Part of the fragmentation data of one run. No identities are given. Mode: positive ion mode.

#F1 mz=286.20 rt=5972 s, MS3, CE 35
peak,Mass,Relative intensity %
1,162.167,100
2,187.903,88
3,178.104,83
4,268.224,61
5,186.974,59
6,173.190,46
7,190.275,36
8,258.024,35
9,237.990,28
10,209.145,21
11,185.780,21
12,133.756,19
13,136.103,17
14,161.148,12

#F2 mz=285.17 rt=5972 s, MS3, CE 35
peak,Mass,Relative intensity %
1,187.050,100
2,267.373,46
3,176.944,41
4,209.068,17
5,168.906,17
6,243.278,13
7,257.159,12
8,208.146,11
9,225.038,11
10,188.916,10
11,278.817,9
12,160.830,9
13,149.100,8
14,199.014,8

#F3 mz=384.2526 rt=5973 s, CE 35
peak,Mass,Relative intensity %
1,283.178,100
2,311.217,24
3,135.042,20
4,187.022,12
5,217.130,8
6,201.137,7
7,257.211,7
8,161.039,7
9,285.284,6
10,173.021,5
11,189.050,4
12,239.250,4
13,293.157,4
14,269.165,3

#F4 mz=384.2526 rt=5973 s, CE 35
peak,Mass,Relative intensity %
1,283.131,100
2,284.171,49
3,135.042,22
4,311.173,22
5,186.951,13
6,312.231,11
7,217.101,9
8,161.066,8
9,285.311,8
10,286.321,5
11,189.129,5
12,257.107,5
13,201.106,5
14,136.046,5

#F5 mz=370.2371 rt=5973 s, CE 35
peak,Mass,Relative intensity %
1,285.153,100
2,286.261,80
3,134.966,62
4,287.243,47
5,160.964,38
6,257.089,35
7,248.141,33
8,174.958,31
9,267.152,22
10,288.176,21
11,258.173,21
12,268.136,18
13,187.089,17
14,173.066,16

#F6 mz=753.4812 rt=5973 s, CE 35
peak,Mass,Relative intensity %
1,709.372,100
2,735.588,63
3,395.016,29
4,721.512,24
5,469.269,22
6,399.022,21
7,643.440,20
8,651.104,19
9,543.402,15
10,468.176,15
11,664.101,14
12,737.718,14
13,585.483,13
14,474.949,12

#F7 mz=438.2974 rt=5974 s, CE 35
peak,Mass,Relative intensity %
1,420.320,100
2,284.319,27
3,395.012,3
4,364.431,1

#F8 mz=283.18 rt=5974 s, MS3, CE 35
peak,Mass,Relative intensity %
1,187.054,100
2,134.981,42
3,201.065,23
4,160.949,22
5,217.032,11
6,241.147,7
7,173.098,6
8,199.193,6
9,253.266,6
10,148.899,5
11,212.921,5
12,104.914,5
13,197.028,4
14,265.109,4

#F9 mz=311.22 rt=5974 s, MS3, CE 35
peak,Mass,Relative intensity %
1,283.235,100
2,293.183,64
3,201.147,56
4,187.136,49
5,135.007,38
6,269.273,29
7,189.248,24
8,235.240,22
9,265.359,21
10,215.189,19
11,211.239,19
12,199.163,16
13,161.091,14
14,267.125,12

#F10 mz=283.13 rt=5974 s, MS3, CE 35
peak,Mass,Relative intensity %
1,187.104,100
2,135.022,36
3,201.059,30
4,161.117,18
5,217.080,14
6,253.276,13
7,215.107,10
8,213.131,8
9,185.049,7
10,133.063,6
11,173.138,5
12,174.972,5
13,199.082,4
14,255.073,4

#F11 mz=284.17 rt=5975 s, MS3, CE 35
peak,Mass,Relative intensity %
1,188.081,100
2,187.040,52
3,135.020,33
4,202.229,28
5,136.099,25
6,254.179,24
7,218.055,20
8,201.000,19
9,162.053,14
10,174.088,11
11,161.098,10
12,213.225,10
13,199.707,10
14,228.203,9

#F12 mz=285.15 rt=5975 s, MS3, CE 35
peak,Mass,Relative intensity %
1,187.100,100
2,267.213,62
3,160.968,56
4,211.193,31
5,257.208,28
6,198.990,23
7,209.153,21
8,177.133,20
9,219.228,19
10,225.211,13
11,213.052,12
12,208.195,9
13,94.995,9
14,237.256,7

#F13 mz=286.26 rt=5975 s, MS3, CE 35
peak,Mass,Relative intensity %
1,188.082,100
2,268.174,70
3,186.942,69
4,161.000,39
5,177.080,35
6,238.539,18
7,258.242,18
8,216.112,14
9,157.832,10
10,176.094,9
11,204.389,9
12,169.801,7
13,178.199,7
14,185.160,6

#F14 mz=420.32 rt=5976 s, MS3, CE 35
peak,Mass,Relative intensity %
1,266.307,100

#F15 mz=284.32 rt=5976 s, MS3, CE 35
peak,Mass,Relative intensity %
1,266.326,100
2,240.354,22
3,224.296,10
4,267.024,7
5,109.112,1
6,178.114,1

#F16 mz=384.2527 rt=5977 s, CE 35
peak,Mass,Relative intensity %
1,283.164,100
2,135.048,20
3,311.219,19
4,187.089,14
5,285.263,9
6,173.056,7
7,161.082,7
8,217.110,6
9,189.137,5
10,239.232,4
11,201.011,4
12,175.025,4
13,257.226,4
14,253.297,3

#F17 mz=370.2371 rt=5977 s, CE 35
peak,Mass,Relative intensity %
1,286.134,100
2,285.069,77
3,135.069,57
4,287.211,31
5,288.243,29
6,248.291,28
7,257.156,27
8,175.053,25
9,249.254,21
10,160.981,19
11,176.043,19
12,258.159,19
13,135.994,15
14,268.262,14

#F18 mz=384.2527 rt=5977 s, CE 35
peak,Mass,Relative intensity %
1,283.210,100
2,284.219,43
3,311.188,24
4,134.969,22
5,187.065,13
6,217.090,8
7,285.211,8
8,312.298,8
9,161.078,7
10,175.054,6
11,201.091,5
12,293.268,5
13,239.066,4
14,189.093,4

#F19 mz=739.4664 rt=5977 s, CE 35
peak,Mass,Relative intensity %
1,370.365,100
2,703.634,31
3,379.269,29
4,380.365,16
5,626.332,15
6,381.305,14
7,722.431,13
8,639.537,12
9,463.469,9
10,329.173,7
11,721.633,5
12,343.408,5
13,493.220,4
14,513.493,3

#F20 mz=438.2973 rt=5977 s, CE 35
peak,Mass,Relative intensity %
1,420.331,100
2,284.314,27
3,395.102,2

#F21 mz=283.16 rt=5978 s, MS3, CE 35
peak,Mass,Relative intensity %
1,187.102,100
2,135.008,43
3,201.034,26
4,217.041,19
5,172.975,14
6,253.104,13
7,185.025,11
8,160.930,9
9,170.979,9
10,227.177,7
11,199.192,7
12,215.131,6
13,213.314,5
14,175.140,5

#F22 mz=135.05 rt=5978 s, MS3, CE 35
peak,Mass,Relative intensity %
1,106.848,100
2,93.013,37
3,79.330,12

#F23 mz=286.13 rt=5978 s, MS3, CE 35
peak,Mass,Relative intensity %
1,268.236,100
2,187.993,85
3,187.095,25
4,177.023,23
5,162.085,18
6,210.287,18
7,226.207,9
8,178.115,9
9,185.837,7
10,216.299,7
11,237.045,7
12,126.046,5
13,176.130,5
14,241.162,4

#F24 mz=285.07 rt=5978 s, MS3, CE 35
peak,Mass,Relative intensity %
1,187.113,100
2,267.249,68
3,160.991,29
4,177.076,28
5,257.223,27
6,237.383,11
7,198.958,10
8,211.155,8
9,148.948,8
10,225.289,8
11,173.135,6
12,185.148,6
13,158.838,6
14,209.239,5

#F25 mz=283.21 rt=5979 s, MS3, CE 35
peak,Mass,Relative intensity %
1,187.010,100
2,201.103,42
3,135.085,25
4,161.138,18
5,217.191,16
6,213.063,10
7,173.209,9
8,241.046,7
9,242.267,7
10,229.309,6
11,253.051,5
12,214.931,5
13,123.334,5
14,133.194,5

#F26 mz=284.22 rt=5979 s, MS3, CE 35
peak,Mass,Relative intensity %
1,188.085,100
2,187.072,72
3,136.030,37
4,254.241,26
5,176.031,25
6,134.920,24
7,202.167,23
8,218.178,21
9,216.269,15
10,201.095,14
11,162.114,11
12,174.154,10
13,91.144,9
14,144.016,7

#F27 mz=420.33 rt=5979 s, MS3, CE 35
peak,Mass,Relative intensity %
1,266.335,100

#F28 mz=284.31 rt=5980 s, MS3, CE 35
peak,Mass,Relative intensity %
1,266.368,100
2,240.439,19
3,88.199,6
4,180.151,4
5,83.856,3
6,110.854,2
7,97.025,2
8,137.041,2
9,84.907,2

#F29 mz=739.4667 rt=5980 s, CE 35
peak,Mass,Relative intensity %
1,370.304,100
2,380.372,49
3,381.352,44
4,379.302,40
5,689.814,17
6,703.765,7
7,611.853,7
8,364.255,7
9,721.591,6
10,251.189,6
11,505.209,5
12,720.734,5
13,544.521,4
14,625.669,3

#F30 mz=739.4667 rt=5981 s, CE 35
peak,Mass,Relative intensity %
1,379.408,100
2,666.381,95
3,681.569,90
4,616.451,89
5,575.883,73
6,382.093,69
7,632.826,60
8,623.626,52
9,641.538,33
10,577.573,30
11,558.430,30
12,521.776,23
13,381.269,16
14,319.083,14

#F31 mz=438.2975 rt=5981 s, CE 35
peak,Mass,Relative intensity %
1,420.316,100
2,284.332,29
3,395.260,3
4,364.218,2

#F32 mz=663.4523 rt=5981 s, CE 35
peak,Mass,Relative intensity %
1,607.316,100
2,551.320,53
3,495.319,5

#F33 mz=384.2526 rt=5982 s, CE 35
peak,Mass,Relative intensity %
1,284.216,100
2,283.229,99
3,312.216,28
4,135.015,27
5,311.183,18
6,187.089,14
7,135.970,11
8,161.094,10
9,285.276,10
10,188.134,8
11,172.932,7
12,190.127,6
13,217.127,6
14,189.084,6

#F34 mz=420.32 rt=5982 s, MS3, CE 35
peak,Mass,Relative intensity %
1,266.320,100

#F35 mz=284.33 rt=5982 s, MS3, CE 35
peak,Mass,Relative intensity %
1,266.391,100
2,240.276,9
3,105.178,3
4,83.123,2
5,98.116,2
6,167.372,1
7,140.019,1

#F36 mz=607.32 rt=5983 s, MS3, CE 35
peak,Mass,Relative intensity %
1,551.418,100
2,495.411,31

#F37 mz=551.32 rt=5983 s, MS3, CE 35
peak,Mass,Relative intensity %
1,495.303,100
2,439.359,3

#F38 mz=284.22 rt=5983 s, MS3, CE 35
peak,Mass,Relative intensity %
1,188.035,100
2,186.999,51
3,136.064,37
4,173.906,27
5,202.061,25
6,218.004,18
7,134.875,18
8,158.027,13
9,201.037,11
10,130.187,7
11,192.273,5
12,162.112,5
13,239.982,4
14,202.967,4

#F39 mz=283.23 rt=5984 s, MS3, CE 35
peak,Mass,Relative intensity %
1,104.713,100
2,186.953,77
3,173.139,67

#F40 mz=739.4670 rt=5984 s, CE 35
peak,Mass,Relative intensity %
1,370.240,100
2,381.225,88
3,380.178,79
4,379.200,26
5,721.012,16
6,729.712,10
7,544.176,8
8,721.692,7
9,665.112,6
10,545.268,5
11,626.340,5
12,382.355,5
13,703.012,3
14,383.231,3

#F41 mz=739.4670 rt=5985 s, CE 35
peak,Mass,Relative intensity %
1,381.219,100
2,380.202,82
3,379.281,62
4,371.434,59
5,722.714,28
6,619.409,25
7,579.639,20
8,703.602,20
9,653.803,20
10,541.379,17
11,615.611,16
12,691.075,16
13,639.390,15
14,382.149,15

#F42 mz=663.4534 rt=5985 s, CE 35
peak,Mass,Relative intensity %
1,607.330,100
2,551.376,46
3,495.329,5

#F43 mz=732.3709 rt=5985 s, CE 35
peak,Mass,Relative intensity %
1,714.616,100
2,713.852,76
3,521.210,51
4,646.352,49
5,715.474,49
6,477.499,35
7,530.543,26
8,563.348,25
9,249.177,25
10,647.330,25
11,401.380,23
12,370.374,22
13,611.469,22
14,454.852,22

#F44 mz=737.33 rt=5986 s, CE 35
peak,Mass,Relative intensity %
1,379.252,100
2,380.352,3
3,381.238,3
4,543.356,2

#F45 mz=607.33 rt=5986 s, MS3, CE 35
peak,Mass,Relative intensity %
1,551.317,100
2,495.366,33

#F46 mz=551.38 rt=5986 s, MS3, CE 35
peak,Mass,Relative intensity %
1,495.271,100
2,439.248,2

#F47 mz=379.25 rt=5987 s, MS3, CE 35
peak,Mass,Relative intensity %
1,351.317,100
2,145.032,9
3,361.292,5
4,362.087,4
5,216.176,2
6,228.924,1

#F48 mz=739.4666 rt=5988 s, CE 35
peak,Mass,Relative intensity %
1,370.318,100
2,371.297,97
3,380.321,92
4,627.431,55
5,722.537,45
6,603.176,36
7,381.294,31
8,659.142,25
9,378.979,23
10,735.157,19
11,404.220,15
12,521.444,15
13,218.164,13
14,411.475,13

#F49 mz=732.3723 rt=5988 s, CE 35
peak,Mass,Relative intensity %
1,714.422,100
2,715.317,73
3,713.326,50
4,503.403,26
5,601.614,21
6,470.096,21
7,472.724,16
8,611.299,15
9,545.286,13
10,514.232,13
11,695.840,13
12,485.081,12
13,531.408,11
14,560.754,11

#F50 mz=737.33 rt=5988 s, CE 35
peak,Mass,Relative intensity %
1,379.260,100
2,380.278,4
3,381.204,2
4,543.321,2

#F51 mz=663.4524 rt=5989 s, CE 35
peak,Mass,Relative intensity %
1,607.365,100
2,551.339,51
3,495.363,7

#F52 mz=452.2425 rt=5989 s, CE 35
peak,Mass,Relative intensity %
1,434.229,100
2,367.283,14
3,339.163,13
4,349.233,6
5,330.219,5
6,321.260,5
7,416.258,4
8,256.976,3
9,283.121,3
10,302.178,3
11,311.193,2
12,300.982,2
13,421.228,2
14,149.040,2

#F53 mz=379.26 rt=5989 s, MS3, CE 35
peak,Mass,Relative intensity %
1,351.230,100
2,361.250,9
3,144.786,3

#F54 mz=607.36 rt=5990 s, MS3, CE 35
peak,Mass,Relative intensity %
1,551.291,100
2,495.351,26

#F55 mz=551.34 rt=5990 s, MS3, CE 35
peak,Mass,Relative intensity %
1,495.378,100
2,439.392,2

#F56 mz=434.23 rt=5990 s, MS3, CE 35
peak,Mass,Relative intensity %
1,349.289,100
2,280.387,98
3,321.212,66
4,256.259,28
5,416.156,16
6,284.368,10
7,312.268,8
8,366.189,8
9,406.103,7
10,338.418,6
11,331.275,6
12,243.210,5
13,251.327,5
14,227.100,4

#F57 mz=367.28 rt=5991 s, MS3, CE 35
peak,Mass,Relative intensity %
1,323.132,100
2,339.336,70
3,349.154,43
4,255.137,38
5,227.089,33
6,259.197,32
7,149.009,26
8,298.169,20
9,231.246,18
10,288.255,17
11,321.251,13
12,241.199,8
13,278.825,6
14,120.899,6

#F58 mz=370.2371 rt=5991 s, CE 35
peak,Mass,Relative intensity %
1,285.223,100
2,134.933,45
3,287.290,37
4,257.208,32
5,175.090,28
6,267.294,26
7,248.244,25
8,161.098,18
9,187.120,11
10,173.130,11
11,177.083,10
12,112.021,7
13,185.056,6
14,340.370,5

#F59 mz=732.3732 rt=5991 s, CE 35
peak,Mass,Relative intensity %
1,713.470,100
2,714.457,36
3,678.590,29
4,503.540,21
5,671.745,21
6,528.492,18
7,435.368,16
8,474.697,15
9,484.465,11
10,646.361,11
11,559.678,10
12,496.805,8
13,686.234,8
14,551.292,7

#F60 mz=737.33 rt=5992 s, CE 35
peak,Mass,Relative intensity %
1,379.196,100
2,380.158,4
3,381.242,3
4,543.428,2
5,719.181,1

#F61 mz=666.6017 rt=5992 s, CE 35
peak,Mass,Relative intensity %
1,610.359,100
2,648.493,89
3,553.326,45
4,609.436,30
5,554.483,29
6,649.628,26
7,491.440,18
8,617.130,18
9,590.742,17
10,607.824,16
11,647.556,14
12,603.060,14
13,564.309,12
14,637.537,12

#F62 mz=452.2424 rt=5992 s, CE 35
peak,Mass,Relative intensity %
1,434.274,100
2,339.171,15
3,367.241,12
4,349.203,9
5,321.210,5
6,416.320,5
7,330.224,4
8,283.096,4
9,301.186,3
10,302.260,3
11,311.326,2
12,407.330,2
13,421.237,2
14,149.063,2

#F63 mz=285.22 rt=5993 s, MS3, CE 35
peak,Mass,Relative intensity %
1,187.091,100
2,177.195,24
3,267.157,24
4,175.072,16
5,161.145,11
6,173.068,10
7,256.942,10
8,189.092,8
9,207.249,8
10,228.992,7
11,199.151,5
12,159.019,5
13,201.106,5
14,185.065,4

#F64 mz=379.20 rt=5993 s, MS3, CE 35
peak,Mass,Relative intensity %
1,351.258,100
2,106.699,10
3,215.208,8
4,324.437,3
5,109.269,3
6,99.582,3
7,257.268,3
8,269.391,2
9,254.090,2

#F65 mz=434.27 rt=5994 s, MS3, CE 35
peak,Mass,Relative intensity %
1,349.267,100
2,280.385,72
3,321.206,28
4,416.312,23
5,312.274,8
6,366.337,5
7,331.201,5
8,265.209,5
9,253.228,5
10,284.079,4
11,406.242,4
12,333.385,4
13,256.276,4
14,291.300,3

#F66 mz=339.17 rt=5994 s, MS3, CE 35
peak,Mass,Relative intensity %
1,311.124,100
2,321.347,99
3,149.116,48
4,217.233,27
5,271.468,25
6,293.338,16
7,121.245,12
8,173.260,12
9,265.261,11
10,203.018,9
11,282.990,8

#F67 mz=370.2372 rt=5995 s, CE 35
peak,Mass,Relative intensity %
1,285.242,100
2,287.273,45
3,134.970,35
4,257.157,27
5,267.138,19
6,161.027,19
7,187.093,16
8,175.066,13
9,172.976,9
10,189.071,5
11,111.909,5
12,159.095,4
13,185.040,4
14,227.143,4

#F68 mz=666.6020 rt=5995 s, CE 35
peak,Mass,Relative intensity %
1,610.491,100
2,553.299,42
3,609.481,41
4,554.257,25
5,648.673,20
6,635.110,15
7,491.483,15
8,606.491,13
9,552.357,13
10,371.414,10
11,311.303,10
12,572.337,10
13,649.508,10
14,443.367,10

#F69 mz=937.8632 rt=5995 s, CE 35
peak,Mass,Relative intensity %
1,417.188,100
2,685.607,61
3,431.135,39
4,345.017,31
5,919.366,28
6,533.634,22
7,661.303,17
8,438.179,16
9,920.438,15
10,413.373,15
11,833.725,14
12,589.182,13
13,401.061,13
14,434.964,12

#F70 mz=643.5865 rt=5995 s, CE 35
peak,Mass,Relative intensity %
1,463.301,100
2,625.295,23
3,464.366,19
4,282.284,18
5,283.155,14
6,470.661,13
7,607.610,7
8,554.515,6
9,443.850,5
10,300.082,5
11,427.144,5
12,575.391,4
13,393.337,4
14,561.616,3

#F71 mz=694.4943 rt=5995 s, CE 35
peak,Mass,Relative intensity %
1,663.357,100
2,607.413,6

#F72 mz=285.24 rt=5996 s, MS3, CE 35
peak,Mass,Relative intensity %
1,187.127,100
2,267.196,63
3,161.010,19
4,175.138,15
5,199.054,15
6,257.172,13
7,177.246,13
8,237.455,10
9,225.149,6
10,134.829,5
11,231.120,4
12,241.099,4
13,156.958,3
14,110.697,3

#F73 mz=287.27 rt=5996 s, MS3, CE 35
peak,Mass,Relative intensity %
1,161.023,100
2,134.939,87
3,173.090,67
4,199.173,42
5,269.130,37
6,133.347,36
7,148.900,24
8,189.229,24
9,201.125,18
10,171.082,17
11,163.162,14
12,147.116,12
13,130.911,8

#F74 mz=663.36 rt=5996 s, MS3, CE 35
peak,Mass,Relative intensity %
1,607.389,100
2,551.340,52
3,495.317,3

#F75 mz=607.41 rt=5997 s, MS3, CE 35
peak,Mass,Relative intensity %
1,551.356,100
2,495.278,20
3,171.903,2
4,228.528,2

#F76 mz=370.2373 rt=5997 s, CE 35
peak,Mass,Relative intensity %
1,285.251,100
2,287.267,37
3,248.105,34
4,134.985,33
5,257.187,23
6,160.962,20
7,112.014,20
8,267.192,19
9,175.137,19
10,187.038,14
11,173.038,10
12,159.177,5
13,149.001,5
14,185.164,5

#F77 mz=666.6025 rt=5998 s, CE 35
peak,Mass,Relative intensity %
1,610.388,100
2,478.345,44
3,491.441,27
4,498.238,25
5,524.433,24
6,595.873,23
7,554.317,17
8,428.253,15
9,648.758,15
10,648.059,14
11,533.426,14
12,638.339,11
13,238.164,11
14,552.578,10

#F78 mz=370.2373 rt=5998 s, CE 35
peak,Mass,Relative intensity %
1,285.190,100
2,286.262,51
3,248.284,39
4,134.992,38
5,175.014,33
6,160.955,28
7,287.125,24
8,257.256,24
9,186.935,20
10,288.203,20
11,176.086,16
12,173.026,16
13,267.177,15
14,135.997,13

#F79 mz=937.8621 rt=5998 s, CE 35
peak,Mass,Relative intensity %
1,417.196,100
2,431.060,97
3,685.469,22
4,919.147,14
5,687.649,13
6,680.397,12
7,435.229,10
8,666.689,9
9,865.132,9
10,847.469,8
11,433.150,8
12,782.528,7
13,561.470,6
14,669.256,6

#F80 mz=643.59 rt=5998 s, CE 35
peak,Mass,Relative intensity %
1,463.336,100
2,625.534,34
3,283.096,20
4,464.393,13
5,641.511,9
6,401.265,6
7,608.381,5
8,624.279,5
9,570.411,5
10,626.502,4
11,263.233,4
12,565.220,3
13,186.050,3
14,557.515,3

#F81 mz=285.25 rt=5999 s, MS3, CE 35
peak,Mass,Relative intensity %
1,187.084,100
2,267.199,44
3,177.100,41
4,161.058,39
5,236.885,18
6,225.242,17
7,173.124,14
8,203.230,11
9,184.999,11
10,201.231,11
11,92.932,7
12,257.074,6
13,175.138,6
14,135.189,4

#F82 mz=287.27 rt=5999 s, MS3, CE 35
peak,Mass,Relative intensity %
1,161.021,100
2,134.855,68
3,159.085,61
4,189.166,58
5,130.889,55
6,244.932,43
7,148.985,41
8,122.833,41
9,181.177,28
10,199.117,25
11,172.975,24
12,205.066,22
13,190.903,21
14,187.093,19

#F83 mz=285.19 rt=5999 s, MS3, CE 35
peak,Mass,Relative intensity %
1,187.037,100
2,177.155,56
3,174.940,52
4,257.135,31
5,267.174,26
6,184.984,26
7,161.030,25
8,199.391,21
9,134.963,20
10,148.969,17
11,259.696,13
12,130.905,13
13,196.507,12
14,189.310,5

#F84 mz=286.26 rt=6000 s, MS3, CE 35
peak,Mass,Relative intensity %
1,188.077,100
2,268.243,45
3,257.993,27
4,177.995,26
5,162.080,24
6,187.375,23
7,161.054,23
8,132.174,22
9,136.231,16
10,185.031,14
11,238.415,10
12,198.989,9
13,177.104,6
14,188.901,5

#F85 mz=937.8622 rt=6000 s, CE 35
peak,Mass,Relative intensity %
1,417.166,100
2,685.681,41
3,431.227,40
4,852.517,16
5,919.436,15
6,449.150,12
7,435.220,10
8,669.356,10
9,609.585,7
10,654.437,6
11,900.901,6
12,497.697,5
13,346.992,5
14,447.054,5

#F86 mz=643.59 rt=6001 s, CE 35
peak,Mass,Relative intensity %
1,463.316,100
2,283.033,61
3,641.977,53
4,356.934,43
5,625.445,41
6,549.308,31
7,212.218,29
8,626.392,26
9,534.342,25
10,464.030,22
11,569.436,18
12,597.134,18
13,508.871,16
14,546.930,14

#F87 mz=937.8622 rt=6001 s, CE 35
peak,Mass,Relative intensity %
1,417.197,100
2,431.162,60
3,418.238,33
4,685.873,13
5,670.370,12
6,920.255,12
7,686.795,12
8,448.964,10
9,435.736,9
10,685.153,7
11,432.202,5
12,458.152,5
13,379.323,4
14,877.687,4

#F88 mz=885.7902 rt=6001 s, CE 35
peak,Mass,Relative intensity %
1,373.342,100
2,625.560,66
3,867.460,25
4,633.986,25
5,691.473,19
6,374.291,18
7,784.409,15
8,626.495,14
9,391.069,13
10,516.507,13
11,477.408,12
12,740.624,12
13,452.529,12
14,818.216,11

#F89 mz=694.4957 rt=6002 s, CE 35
peak,Mass,Relative intensity %
1,663.440,100
2,607.391,8

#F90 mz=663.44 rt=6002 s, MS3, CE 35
peak,Mass,Relative intensity %
1,607.345,100
2,551.373,46
3,495.279,6

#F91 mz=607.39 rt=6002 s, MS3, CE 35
peak,Mass,Relative intensity %
1,551.379,100
2,495.269,27
3,496.054,4

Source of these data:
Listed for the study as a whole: food metagenome, blank sample
Instrument: LTQ-FT (Thermo Fisher Scientific)
Sample: organism: food metagenome; food: Pork sausage Vienna
Dataset: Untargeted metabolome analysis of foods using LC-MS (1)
